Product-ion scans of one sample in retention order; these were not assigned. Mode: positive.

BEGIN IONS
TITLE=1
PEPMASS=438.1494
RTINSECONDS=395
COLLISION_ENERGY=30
87.8875 776
102.9462 693
126.9711 895
133.0854 999
256.2913 736
282.7313 796
END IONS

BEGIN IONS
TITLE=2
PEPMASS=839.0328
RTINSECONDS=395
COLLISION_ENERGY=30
124.9996 28
184.0732 999
185.0767 39
END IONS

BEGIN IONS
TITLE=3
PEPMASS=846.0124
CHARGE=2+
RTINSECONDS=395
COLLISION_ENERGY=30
184.0732 750
200.8092 78
341.1803 140
524.3163 999
525.3191 262
674.9642 95
686.2627 117
864.4933 185
865.4946 139
1166.6973 113
END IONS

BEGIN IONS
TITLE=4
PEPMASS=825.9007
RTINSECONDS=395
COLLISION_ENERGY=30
184.0733 999
END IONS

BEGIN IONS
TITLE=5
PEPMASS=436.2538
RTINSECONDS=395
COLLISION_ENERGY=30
51.9004 782
90.8931 725
151.8275 785
336.2168 999
352.3788 952
END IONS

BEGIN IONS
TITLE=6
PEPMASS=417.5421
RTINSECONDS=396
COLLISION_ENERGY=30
53.1220 999
54.4871 843
60.8947 927
66.9400 863
87.4174 947
308.3297 967
END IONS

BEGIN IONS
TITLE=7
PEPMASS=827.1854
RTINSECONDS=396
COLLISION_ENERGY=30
124.9996 22
184.0733 999
185.0766 42
END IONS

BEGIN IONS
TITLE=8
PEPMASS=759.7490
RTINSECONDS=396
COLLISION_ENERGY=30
102.0912 999
123.0258 491
184.0722 962
196.9814 522
END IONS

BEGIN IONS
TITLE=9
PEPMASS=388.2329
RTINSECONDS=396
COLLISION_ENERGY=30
100.3917 952
217.9402 999
372.6788 997
END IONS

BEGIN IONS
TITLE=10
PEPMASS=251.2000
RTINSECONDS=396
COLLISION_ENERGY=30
54.2259 871
99.9472 908
123.6291 868
153.0509 999
181.7495 881
END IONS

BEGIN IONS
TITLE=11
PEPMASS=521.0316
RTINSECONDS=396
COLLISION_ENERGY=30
59.1466 896
84.8423 916
105.3708 859
115.9220 904
121.2546 881
424.2180 999
END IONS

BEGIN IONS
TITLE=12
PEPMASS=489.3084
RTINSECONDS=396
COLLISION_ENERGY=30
316.5549 999
END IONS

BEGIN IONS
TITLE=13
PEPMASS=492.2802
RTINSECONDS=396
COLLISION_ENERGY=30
70.9428 999
83.9572 983
100.1169 945
106.9815 988
219.2395 882
END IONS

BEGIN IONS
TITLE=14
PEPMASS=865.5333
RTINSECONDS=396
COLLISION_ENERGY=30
162.9560 999
184.0738 563
209.9263 318
276.1330 310
639.0292 294
END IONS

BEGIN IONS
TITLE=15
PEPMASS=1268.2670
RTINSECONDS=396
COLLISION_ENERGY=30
156.8555 63
181.0269 94
184.0731 838
195.9237 62
198.0901 115
210.2174 62
363.9854 117
510.2100 75
524.3133 999
525.3180 323
526.3215 82
542.2180 96
883.4512 90
1248.8451 75
END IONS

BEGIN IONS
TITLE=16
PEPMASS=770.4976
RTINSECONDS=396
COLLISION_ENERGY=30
87.2665 183
184.0732 999
END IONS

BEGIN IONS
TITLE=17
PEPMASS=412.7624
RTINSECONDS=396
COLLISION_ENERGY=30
52.7193 795
75.9246 858
158.0656 839
274.6100 999
335.5923 858
END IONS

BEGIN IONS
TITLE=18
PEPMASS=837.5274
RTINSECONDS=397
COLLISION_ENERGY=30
124.9999 25
146.9818 81
184.0731 999
185.0769 22
524.3157 78
665.4543 154
666.4538 44
789.4490 39
END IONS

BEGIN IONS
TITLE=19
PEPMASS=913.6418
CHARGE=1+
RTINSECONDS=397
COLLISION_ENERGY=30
163.1719 187
184.0734 999
215.9650 226
306.3438 205
463.7903 209
496.6651 187
677.1052 211
END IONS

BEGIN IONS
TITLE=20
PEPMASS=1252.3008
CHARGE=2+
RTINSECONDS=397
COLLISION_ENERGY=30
184.0732 999
185.0775 94
185.5476 60
303.6063 66
524.3138 217
525.3094 154
665.4573 117
666.4589 252
667.4619 86
789.4361 68
790.4448 115
826.5388 86
849.5353 100
850.5253 132
END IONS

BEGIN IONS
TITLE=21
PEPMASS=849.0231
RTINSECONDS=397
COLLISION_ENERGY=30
91.0539 29
95.0854 22
117.0698 22
131.0851 34
146.9817 620
184.0732 43
359.2582 33
487.2210 55
643.4719 48
644.4710 26
665.4539 999
666.4574 490
789.4462 164
790.4501 85
END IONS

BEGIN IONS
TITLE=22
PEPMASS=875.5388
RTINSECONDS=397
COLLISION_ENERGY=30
120.0578 527
151.8209 389
166.1589 999
216.1229 883
499.3015 567
698.6323 448
858.0476 720
END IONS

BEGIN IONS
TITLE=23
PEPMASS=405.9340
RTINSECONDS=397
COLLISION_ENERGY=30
88.0450 838
275.7707 888
299.9936 999
313.2029 916
329.2774 941
END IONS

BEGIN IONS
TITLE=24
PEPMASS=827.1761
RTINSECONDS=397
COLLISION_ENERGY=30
124.9996 24
184.0733 999
185.0765 38
END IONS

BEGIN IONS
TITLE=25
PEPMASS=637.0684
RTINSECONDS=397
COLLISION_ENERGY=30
68.9787 832
101.0139 888
200.7813 970
300.1548 923
343.4117 999
354.7598 894
END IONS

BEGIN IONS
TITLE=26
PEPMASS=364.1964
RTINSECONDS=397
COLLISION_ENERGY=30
108.7368 875
144.5313 999
241.9048 968
254.6666 872
314.4169 849
END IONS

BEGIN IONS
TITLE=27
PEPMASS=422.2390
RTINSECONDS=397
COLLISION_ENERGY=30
68.4951 753
110.2805 999
END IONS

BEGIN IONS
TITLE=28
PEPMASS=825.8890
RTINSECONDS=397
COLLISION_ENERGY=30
184.0733 999
END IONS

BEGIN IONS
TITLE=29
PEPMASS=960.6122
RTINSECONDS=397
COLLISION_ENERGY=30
166.1589 807
184.0752 463
184.1692 562
285.1809 337
772.4813 359
942.1286 999
942.6268 824
943.1109 460
END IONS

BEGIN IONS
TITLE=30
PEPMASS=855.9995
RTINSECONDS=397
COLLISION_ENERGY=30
124.9999 86
181.0270 53
184.0733 999
185.0762 94
245.7465 35
267.9418 38
403.3917 42
524.3163 245
525.3207 96
END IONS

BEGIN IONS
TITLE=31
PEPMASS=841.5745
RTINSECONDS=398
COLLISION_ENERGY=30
184.0731 999
185.0770 125
185.1958 66
283.7177 78
303.1644 79
339.7780 89
END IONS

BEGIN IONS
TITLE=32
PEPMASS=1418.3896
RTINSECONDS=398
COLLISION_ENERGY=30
192.9987 999
206.1613 764
458.7089 858
497.3890 857
729.4287 829
END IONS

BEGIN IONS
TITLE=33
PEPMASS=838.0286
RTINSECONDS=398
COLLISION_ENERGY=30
124.9996 30
146.9816 47
184.0733 999
185.0762 23
524.3135 50
665.4536 77
666.4572 31
END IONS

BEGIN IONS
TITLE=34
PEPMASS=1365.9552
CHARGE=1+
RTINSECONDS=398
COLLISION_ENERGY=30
184.0731 999
826.5404 64
END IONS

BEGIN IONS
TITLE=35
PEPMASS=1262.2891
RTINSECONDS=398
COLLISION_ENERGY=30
146.9819 455
300.7323 57
338.1168 60
511.9346 72
665.4521 999
666.4590 561
667.4598 97
789.4509 197
790.4579 195
848.5252 206
849.5292 160
END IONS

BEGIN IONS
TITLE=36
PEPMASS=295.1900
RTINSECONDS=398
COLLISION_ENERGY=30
112.0541 841
116.1086 895
181.9010 922
219.7619 889
222.1278 999
END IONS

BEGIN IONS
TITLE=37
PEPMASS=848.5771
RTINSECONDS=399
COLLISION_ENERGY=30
93.0696 20
131.0851 21
146.9817 451
184.0731 32
359.2589 24
487.2224 52
643.4720 51
665.4538 999
666.4571 139
789.4464 151
790.4501 21
END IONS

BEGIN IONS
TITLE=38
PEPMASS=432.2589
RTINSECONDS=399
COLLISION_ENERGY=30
54.8965 384
173.1563 381
341.1788 999
424.6898 396
END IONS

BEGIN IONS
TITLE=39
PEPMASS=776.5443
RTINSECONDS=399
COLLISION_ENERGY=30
86.0963 32
184.0732 999
END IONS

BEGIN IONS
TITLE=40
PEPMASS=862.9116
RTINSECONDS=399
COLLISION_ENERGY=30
114.1378 366
184.0741 999
308.1834 524
377.4579 416
635.6993 407
END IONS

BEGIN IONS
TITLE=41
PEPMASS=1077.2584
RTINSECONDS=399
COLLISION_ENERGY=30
135.7531 999
240.2278 869
322.5396 877
325.5157 906
387.4882 872
1023.1190 982
END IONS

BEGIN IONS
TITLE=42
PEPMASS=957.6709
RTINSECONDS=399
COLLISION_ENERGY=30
121.5137 59
123.3398 63
160.2999 57
184.0731 999
372.1632 60
740.6040 64
END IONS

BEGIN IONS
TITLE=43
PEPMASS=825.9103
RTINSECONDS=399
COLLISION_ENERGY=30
184.0733 999
END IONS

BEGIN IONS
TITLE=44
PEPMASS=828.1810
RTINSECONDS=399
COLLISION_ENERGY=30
124.9997 23
184.0733 999
185.0766 145
END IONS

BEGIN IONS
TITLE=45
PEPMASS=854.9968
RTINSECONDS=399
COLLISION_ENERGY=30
124.9999 28
184.0732 999
185.0774 47
524.3131 147
525.3188 44
END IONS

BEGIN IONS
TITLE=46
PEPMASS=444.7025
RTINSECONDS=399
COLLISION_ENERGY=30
50.8358 999
52.1756 939
77.8599 963
118.3786 839
127.0035 861
239.4289 925
387.9946 979
END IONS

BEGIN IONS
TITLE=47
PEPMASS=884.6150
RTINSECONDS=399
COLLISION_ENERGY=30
184.0732 999
826.5356 41
END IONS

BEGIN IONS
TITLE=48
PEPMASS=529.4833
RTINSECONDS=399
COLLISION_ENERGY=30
57.4914 679
57.4954 699
60.9820 634
61.6681 809
70.8179 704
73.4079 999
95.3721 711
397.2856 865
END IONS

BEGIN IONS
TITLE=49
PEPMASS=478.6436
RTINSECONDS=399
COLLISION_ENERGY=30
54.8505 775
58.5440 747
65.8476 963
81.0083 745
82.7708 871
88.1124 999
166.2573 744
END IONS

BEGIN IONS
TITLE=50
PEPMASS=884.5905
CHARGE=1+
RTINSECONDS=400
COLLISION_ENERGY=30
184.0731 999
826.5312 40
END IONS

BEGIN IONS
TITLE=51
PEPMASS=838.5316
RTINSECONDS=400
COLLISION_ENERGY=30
124.9997 32
184.0732 999
185.0760 29
524.3155 26
665.4529 29
666.4540 29
END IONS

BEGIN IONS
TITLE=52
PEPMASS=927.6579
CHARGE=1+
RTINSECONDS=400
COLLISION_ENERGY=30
145.4008 274
162.7319 271
184.0740 999
463.4761 280
752.4784 313
END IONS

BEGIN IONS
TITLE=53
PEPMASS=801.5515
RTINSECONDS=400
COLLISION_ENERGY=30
86.0964 36
124.9997 24
184.0732 999
219.1742 267
END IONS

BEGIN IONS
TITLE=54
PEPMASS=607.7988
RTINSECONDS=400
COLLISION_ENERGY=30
84.1167 719
86.0580 532
184.0735 999
479.5498 594
END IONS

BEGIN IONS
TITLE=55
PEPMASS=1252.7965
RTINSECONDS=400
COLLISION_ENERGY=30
184.0728 999
349.4272 264
524.3148 261
525.3163 250
666.4591 288
END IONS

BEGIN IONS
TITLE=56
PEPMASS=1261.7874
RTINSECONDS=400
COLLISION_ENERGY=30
146.9817 320
152.8689 45
343.3325 37
366.7318 36
665.4537 999
666.4564 333
667.4645 75
789.4477 267
790.4493 125
807.5434 43
848.5206 252
849.5248 94
END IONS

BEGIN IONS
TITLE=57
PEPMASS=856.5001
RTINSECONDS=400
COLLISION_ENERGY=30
184.0733 999
185.0775 117
267.1862 43
524.3163 92
END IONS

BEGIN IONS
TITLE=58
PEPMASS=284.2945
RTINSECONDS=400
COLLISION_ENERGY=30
50.9267 340
228.0338 375
261.2773 305
284.2955 999
END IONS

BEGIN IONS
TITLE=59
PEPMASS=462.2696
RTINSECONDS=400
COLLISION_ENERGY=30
62.1162 904
79.7859 825
94.5963 720
112.2949 934
135.3509 919
143.7626 809
159.0652 999
159.6904 863
167.5330 739
170.0947 849
399.0216 911
END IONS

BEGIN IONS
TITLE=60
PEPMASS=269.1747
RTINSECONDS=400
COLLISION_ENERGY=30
61.3515 837
67.6112 783
94.6185 684
101.0671 735
104.9921 999
123.0803 895
260.5986 744
END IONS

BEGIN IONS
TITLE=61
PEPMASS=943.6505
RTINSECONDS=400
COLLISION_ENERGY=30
184.0731 999
237.8398 25
300.0156 69
301.0124 44
302.0103 43
370.1437 26
486.1883 30
524.3150 174
525.3196 58
END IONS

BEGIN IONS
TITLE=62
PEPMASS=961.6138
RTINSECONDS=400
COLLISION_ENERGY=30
114.1491 826
123.4604 999
269.9216 713
396.6569 866
END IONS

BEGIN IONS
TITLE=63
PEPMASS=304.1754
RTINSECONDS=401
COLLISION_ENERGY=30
91.1220 999
99.3805 811
140.6019 963
157.8627 893
END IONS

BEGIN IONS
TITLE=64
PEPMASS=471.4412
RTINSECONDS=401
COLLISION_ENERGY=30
54.0808 853
54.7893 853
77.3046 999
90.8773 804
98.8129 877
185.9029 828
END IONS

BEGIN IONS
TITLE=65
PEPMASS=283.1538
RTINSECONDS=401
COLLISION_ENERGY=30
53.0825 789
81.5404 757
109.1021 999
177.9776 766
215.4689 789
264.5945 821
END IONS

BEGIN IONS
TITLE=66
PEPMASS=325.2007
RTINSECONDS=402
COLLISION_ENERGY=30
53.9099 934
109.1000 767
113.9144 809
137.0961 894
169.0869 999
261.7951 829
268.0862 928
END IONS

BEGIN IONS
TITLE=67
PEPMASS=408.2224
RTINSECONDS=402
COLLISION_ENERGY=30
97.0648 999
344.0680 834
363.3951 959
366.6828 884
END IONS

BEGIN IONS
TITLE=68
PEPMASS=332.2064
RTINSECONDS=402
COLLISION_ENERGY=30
76.0121 719
88.1117 793
129.0453 811
169.0864 999
289.2753 731
END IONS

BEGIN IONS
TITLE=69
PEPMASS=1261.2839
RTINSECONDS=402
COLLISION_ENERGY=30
146.9821 280
184.0745 207
247.2477 150
307.9185 137
665.4547 999
666.4508 219
789.4438 238
790.4482 170
848.5220 288
END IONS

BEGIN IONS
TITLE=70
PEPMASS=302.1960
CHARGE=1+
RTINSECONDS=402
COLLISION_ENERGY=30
54.9906 797
57.0713 944
74.9754 824
82.9506 799
82.9574 748
101.0732 838
166.2168 999
168.0949 758
182.8695 781
195.8849 758
201.9993 779
228.2026 757
235.1814 791
255.0812 818
END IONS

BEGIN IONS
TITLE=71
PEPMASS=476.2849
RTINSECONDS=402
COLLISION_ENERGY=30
53.2573 999
81.2445 829
89.6595 873
110.7937 888
END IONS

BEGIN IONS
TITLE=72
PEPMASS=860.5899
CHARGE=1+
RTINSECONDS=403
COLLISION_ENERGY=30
184.0732 999
317.8712 29
473.4117 30
488.8450 32
677.4927 44
720.9388 33
END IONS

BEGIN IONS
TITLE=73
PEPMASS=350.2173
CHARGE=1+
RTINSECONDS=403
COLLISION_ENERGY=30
60.0773 757
62.9723 744
77.0096 740
83.0369 751
89.0941 830
93.0694 780
106.1187 749
140.9220 749
151.0968 908
250.9125 846
267.1906 786
273.3055 753
285.2325 844
288.2151 999
END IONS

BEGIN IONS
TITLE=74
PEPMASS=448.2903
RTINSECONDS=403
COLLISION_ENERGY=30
88.1118 999
161.9003 243
266.0213 210
398.0341 222
END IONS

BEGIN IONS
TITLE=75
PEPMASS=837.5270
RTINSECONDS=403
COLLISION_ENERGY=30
146.9820 82
184.0732 999
185.0771 75
202.1062 24
524.3118 40
641.4587 25
665.4583 44
666.4585 30
END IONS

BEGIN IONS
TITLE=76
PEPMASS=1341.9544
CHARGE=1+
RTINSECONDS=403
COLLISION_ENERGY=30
184.0732 999
267.9852 98
415.9822 93
678.4695 88
796.9152 95
864.8385 94
END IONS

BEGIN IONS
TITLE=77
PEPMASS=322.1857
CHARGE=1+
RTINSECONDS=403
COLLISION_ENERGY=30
62.7208 851
63.7773 896
68.5722 850
82.5570 999
120.6764 900
250.5976 992
END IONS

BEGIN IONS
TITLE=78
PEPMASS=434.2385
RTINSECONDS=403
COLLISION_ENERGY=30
52.8095 684
88.1117 999
120.2161 677
191.8342 613
END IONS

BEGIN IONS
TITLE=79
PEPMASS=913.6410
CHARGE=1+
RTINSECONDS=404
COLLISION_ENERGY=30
100.3254 999
167.1307 876
230.4534 902
438.0697 959
END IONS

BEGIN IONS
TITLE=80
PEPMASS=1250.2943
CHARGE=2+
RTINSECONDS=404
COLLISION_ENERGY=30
183.9914 278
184.0735 999
352.9369 289
524.3088 358
665.4570 689
666.4589 420
789.4613 408
849.5212 362
1989.2223 349
END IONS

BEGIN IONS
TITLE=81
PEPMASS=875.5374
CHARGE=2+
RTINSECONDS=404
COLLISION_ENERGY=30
166.1590 466
184.0747 189
202.1060 142
216.1224 159
284.1888 126
298.2010 212
508.3484 131
857.5551 460
858.0472 999
858.5541 623
859.0602 153
877.0972 126
1227.1536 129
1549.9725 231
END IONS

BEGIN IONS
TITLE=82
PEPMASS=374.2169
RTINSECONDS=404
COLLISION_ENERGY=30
69.6049 415
88.1122 999
121.2321 405
135.1179 470
148.3034 415
333.3576 414
END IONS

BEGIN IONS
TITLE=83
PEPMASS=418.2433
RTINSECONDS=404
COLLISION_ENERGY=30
81.9959 924
88.1116 999
147.9705 868
154.0039 839
END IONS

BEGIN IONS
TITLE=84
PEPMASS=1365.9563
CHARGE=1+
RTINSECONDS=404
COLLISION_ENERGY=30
184.0736 999
335.9984 68
846.2290 78
1034.9004 84
END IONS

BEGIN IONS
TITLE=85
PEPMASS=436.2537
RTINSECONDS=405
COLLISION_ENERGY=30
55.8955 166
149.0229 999
167.0335 246
177.8722 153
END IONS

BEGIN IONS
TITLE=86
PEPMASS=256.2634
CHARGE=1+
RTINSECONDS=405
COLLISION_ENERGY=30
66.3587 140
85.3128 142
100.2310 147
115.4739 185
157.5569 149
256.2640 999
END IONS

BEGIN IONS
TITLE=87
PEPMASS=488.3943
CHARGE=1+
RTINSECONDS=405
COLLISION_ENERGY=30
88.1121 999
224.5715 370
347.4468 358
END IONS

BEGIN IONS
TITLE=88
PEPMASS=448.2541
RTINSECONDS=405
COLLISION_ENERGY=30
59.0604 369
66.9742 238
88.1119 999
95.0854 315
END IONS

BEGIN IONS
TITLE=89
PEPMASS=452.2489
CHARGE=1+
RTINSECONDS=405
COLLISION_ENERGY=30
53.1139 758
53.3971 779
64.0090 775
85.4061 959
188.3900 886
222.3075 858
375.4247 999
394.1877 966
END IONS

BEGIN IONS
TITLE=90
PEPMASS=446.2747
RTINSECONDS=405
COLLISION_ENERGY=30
88.1120 999
88.9502 288
102.1275 431
125.9112 281
END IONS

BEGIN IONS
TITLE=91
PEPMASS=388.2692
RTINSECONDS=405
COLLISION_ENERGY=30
57.7455 243
88.1122 999
102.5089 193
115.3266 209
119.6806 224
154.1992 190
161.5864 207
END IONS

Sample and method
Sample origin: Caenorhabditis elegans
Mass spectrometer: Thermo Orbitrap ID-X Tribrid
Time: day 1 adult
Medium: NGM plates with OP50, 51 mM NaCl
Genotype: wild type
Material: whole worms (day 1 adults)
Method: positive mode lipidomics, C18
This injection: sample source: C.Elegans tissue
Dataset: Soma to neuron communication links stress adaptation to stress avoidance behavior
